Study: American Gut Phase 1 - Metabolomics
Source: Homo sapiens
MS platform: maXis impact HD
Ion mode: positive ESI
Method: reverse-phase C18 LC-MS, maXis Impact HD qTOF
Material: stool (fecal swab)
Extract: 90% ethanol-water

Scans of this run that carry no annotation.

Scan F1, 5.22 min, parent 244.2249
**>15%** 202.214, 244.224, 184.162, 124.082, 203.220, 226.215
**<15%** 184.200, 86.101, 220.967, 174.182

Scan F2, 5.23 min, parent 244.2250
**>15%** 202.213, 244.226, 226.213
**<15%** 203.215, 123.118, 184.204, 219.771, 87.048, 229.115, 228.202

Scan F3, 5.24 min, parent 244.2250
**>15%** 244.226, 202.214, 184.205
**<15%** 242.280, 226.218, 203.217, 123.113, 91.057

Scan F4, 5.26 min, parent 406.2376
**>15%** 149.129, 329.194
**<15%** 269.170, 107.082, 330.195, 209.152, 121.101, 150.133, 85.061, 95.083

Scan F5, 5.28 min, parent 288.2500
**>15%** 226.213, 288.249, 227.219
**<15%** 184.203, 214.073, 242.243, 246.235, 123.116, 210.220, 235.062

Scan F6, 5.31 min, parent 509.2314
**>15%** 509.235, 449.208
**<15%** 169.100, 369.215, 135.112, 187.143, 329.166, 224.163, 357.157, 278.174

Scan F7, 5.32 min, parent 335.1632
**>15%** 335.159
**<15%** 259.119, 329.129, 333.251, 133.061, 88.075, 226.153, 306.156, 333.296, 316.258

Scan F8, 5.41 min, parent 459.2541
**>15%** 459.255
**<15%** 412.207, 171.122, 161.136, 436.155, 435.223, 153.124, 171.153, 207.139, 457.273

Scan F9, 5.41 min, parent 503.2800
**>15%** 503.281
**<15%** 435.153, 458.165, 501.299, 247.171, 201.158, 139.071, 259.144, 265.180, 155.103

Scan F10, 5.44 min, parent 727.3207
**>15%** 727.320, 725.334, 667.300, 225.162, 605.278
**<15%** 133.083, 323.254, 285.188, 547.270, 725.281

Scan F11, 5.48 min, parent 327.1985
**>15%** 185.020, 131.085, 133.103, 129.067, 91.050, 189.164, 313.227, 233.082, 105.032, 159.009

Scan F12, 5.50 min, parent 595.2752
**>15%** 595.277, 535.243
**<15%** 475.228, 415.206, 171.137, 536.250, 476.240, 416.207, 119.083, 324.269

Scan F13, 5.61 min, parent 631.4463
**>15%** 199.168, 631.446, 613.415
**<15%** 200.171, 614.421, 89.058, 133.084

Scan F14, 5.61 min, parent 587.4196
**>15%** 199.168
**<15%** 569.391, 587.419, 200.171, 570.393, 89.057, 133.083

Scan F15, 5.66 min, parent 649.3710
**>15%** 649.373
**<15%** 345.210, 287.201, 200.170, 227.200, 647.426, 591.383, 171.133, 592.373, 185.132

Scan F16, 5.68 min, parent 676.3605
**>15%** 199.168, 674.469, 349.180, 657.445
**<15%** 89.057, 200.167, 350.181, 368.192, 199.139, 507.276

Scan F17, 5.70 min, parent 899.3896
**>15%** 899.396, 897.411, 839.375, 337.227
**<15%** 840.369, 537.281, 779.324, 177.106, 837.374, 457.260

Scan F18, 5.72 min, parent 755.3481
**>15%** 755.356, 753.369, 695.347
**<15%** 752.378, 693.368, 89.055, 253.190, 693.333, 751.352, 393.243

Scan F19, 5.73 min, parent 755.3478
**>15%** 755.352, 753.367, 695.322, 696.325, 455.239
**<15%** 515.260, 635.305, 145.100, 752.343, 253.190

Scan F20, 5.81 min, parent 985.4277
**>15%** 985.427, 983.466, 423.253, 926.404
**<15%** 982.450, 925.366, 128.059, 167.084, 303.205, 981.482

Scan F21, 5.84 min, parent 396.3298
**>15%** 379.304, 239.147, 133.083, 89.057, 177.108
**<15%** 380.311, 396.334, 240.150, 381.312, 381.333

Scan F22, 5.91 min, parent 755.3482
**>15%** 755.349, 695.324, 753.370, 753.499
**<15%** 635.301, 253.191, 297.240, 254.198, 696.321, 752.451

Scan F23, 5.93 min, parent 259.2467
**>15%** 230.247, 240.229, 259.244
**<15%** 231.248, 212.238, 241.234

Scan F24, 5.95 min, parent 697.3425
**>15%** 697.345, 695.364, 637.321, 694.444, 635.344
**<15%** 693.441, 457.261, 517.287, 578.303, 385.174

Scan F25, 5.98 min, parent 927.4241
**>15%** 927.427, 925.442, 825.560, 867.412, 747.381, 865.419
**<15%** 826.570, 687.352, 385.178, 847.603

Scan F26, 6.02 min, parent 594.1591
**>15%** 577.131, 591.411, 133.084, 591.366, 177.107, 578.140, 146.090, 579.414, 221.137
**<15%** 199.168

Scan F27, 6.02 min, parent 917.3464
**>15%** 577.131, 578.139
**<15%** 579.138, 193.049, 437.268, 183.117, 742.400, 913.569, 150.025

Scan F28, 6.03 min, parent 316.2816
**>15%** 254.247, 316.282, 255.251, 274.274
**<15%** 213.236, 149.058, 296.898, 225.075, 256.260, 227.089

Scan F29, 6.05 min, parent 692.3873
**>15%** 689.445, 615.343, 147.114, 635.336, 552.533, 692.390, 255.209, 555.326, 577.297, 173.130

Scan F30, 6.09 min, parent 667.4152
**>15%** 89.056, 133.083, 665.752, 667.405, 177.110, 665.419, 221.136, 166.087, 199.125, 659.751

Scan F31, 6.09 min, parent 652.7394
**>15%** 89.058, 650.745, 652.736, 177.110, 221.136, 133.083, 651.072, 645.417, 121.064, 649.416

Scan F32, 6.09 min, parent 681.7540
**>15%** 133.082, 680.097, 89.057, 681.751, 177.111, 87.041, 678.444, 144.073, 311.200, 291.232

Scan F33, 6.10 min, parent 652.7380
**>15%** 133.083, 652.732, 651.083, 89.058, 650.750, 177.109, 247.201, 291.230, 221.135, 87.041

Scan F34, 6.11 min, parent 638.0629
**>15%** 133.084, 89.057, 638.057, 177.111, 636.403, 247.203, 636.070, 221.135, 121.062, 232.126

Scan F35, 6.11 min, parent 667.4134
**>15%** 665.425, 667.409, 133.083, 89.057, 665.754, 85.099, 177.111, 221.135, 660.080, 247.202

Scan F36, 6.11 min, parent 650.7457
**>15%** 133.083, 89.057, 177.110, 650.746, 121.061, 144.075, 221.134, 247.203, 291.230, 146.091

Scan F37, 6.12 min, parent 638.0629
**>15%** 638.056, 133.083, 89.057, 636.406, 177.109, 636.072, 291.229, 221.136, 630.731, 247.204

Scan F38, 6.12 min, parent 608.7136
**>15%** 133.084, 89.057, 177.110, 607.058, 291.228, 221.138, 87.042, 247.204, 606.721, 124.079

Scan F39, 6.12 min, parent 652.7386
**>15%** 133.084, 652.733, 89.057, 651.085, 177.109, 650.745, 291.231, 247.201, 87.041, 144.075

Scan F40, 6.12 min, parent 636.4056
**>15%** 133.084, 89.057, 177.110, 636.404, 407.204, 247.204, 85.099, 127.146, 121.062, 221.134

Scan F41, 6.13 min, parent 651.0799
**>15%** 133.084, 89.057, 177.109, 651.078, 247.204, 85.098, 291.235, 649.103, 87.042
**<15%** 335.258

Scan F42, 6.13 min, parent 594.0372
**>15%** 133.083, 89.057, 177.109, 594.029, 592.377, 85.099, 592.044, 291.229, 247.204, 127.147

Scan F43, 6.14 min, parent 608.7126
**>15%** 133.083, 608.707, 89.057, 177.108, 606.716, 607.054, 127.145, 85.099, 247.203, 188.102

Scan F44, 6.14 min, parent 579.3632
**>15%** 133.083, 89.057, 177.110, 221.137, 121.061, 85.099, 227.199, 247.206, 166.089, 291.229

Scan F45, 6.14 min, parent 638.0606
**>15%** 133.083, 89.057, 638.058, 177.110, 221.138, 636.406, 636.070, 247.205, 166.086, 188.101

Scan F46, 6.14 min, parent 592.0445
**>15%** 133.083, 89.057, 177.109, 85.099, 121.062, 291.233, 221.136, 407.204, 124.079, 592.043

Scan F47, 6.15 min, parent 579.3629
**>15%** 133.084, 89.057, 177.109, 579.354, 577.371, 85.098, 291.231, 221.135, 144.074, 247.204

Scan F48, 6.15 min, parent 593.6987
**>15%** 89.057, 133.083, 593.695, 177.110, 221.136, 85.099, 210.114, 121.062, 291.229, 592.046

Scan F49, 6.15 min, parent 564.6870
**>15%** 133.083, 89.057, 177.109, 85.099, 227.197, 221.137, 188.100, 291.228, 121.062, 210.115

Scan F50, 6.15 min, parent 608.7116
**>15%** 133.083, 177.109, 89.057, 606.723, 608.705, 247.203, 121.063, 85.099, 451.228, 124.079

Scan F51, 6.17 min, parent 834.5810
**>15%** 227.199, 834.581, 228.202
**<15%** 133.084, 89.057, 832.547, 833.052, 177.109

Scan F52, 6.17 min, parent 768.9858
**>15%** 768.986, 227.199, 766.509, 133.083, 767.008, 89.057, 177.110, 247.205, 221.136, 87.041

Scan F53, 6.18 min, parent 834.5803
**>15%** 834.581, 227.199
**<15%** 228.202, 133.084, 89.057, 832.549, 817.556, 833.053, 177.110

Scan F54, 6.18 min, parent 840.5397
**>15%** 840.540
**<15%** 837.507, 227.199, 838.006, 836.583, 228.202, 838.510, 639.360, 837.587, 89.057

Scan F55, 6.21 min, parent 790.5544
**>15%** 227.199, 790.554, 228.202
**<15%** 133.084, 89.057, 773.527

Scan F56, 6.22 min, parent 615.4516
**>15%** 227.199, 615.451, 597.421
**<15%** 228.202, 598.424, 133.084, 89.057

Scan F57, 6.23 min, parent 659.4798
**>15%** 227.199, 659.478
**<15%** 228.202, 641.448, 133.084, 89.057, 642.452

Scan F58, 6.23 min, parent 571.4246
**>15%** 227.199, 228.202
**<15%** 553.396, 571.424, 133.084, 554.397, 89.057

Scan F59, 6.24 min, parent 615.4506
**>15%** 227.199, 615.451, 597.420
**<15%** 228.202, 598.425, 133.083, 89.057

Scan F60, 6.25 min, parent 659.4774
**>15%** 227.199, 659.477
**<15%** 228.202, 641.446, 133.083, 89.057
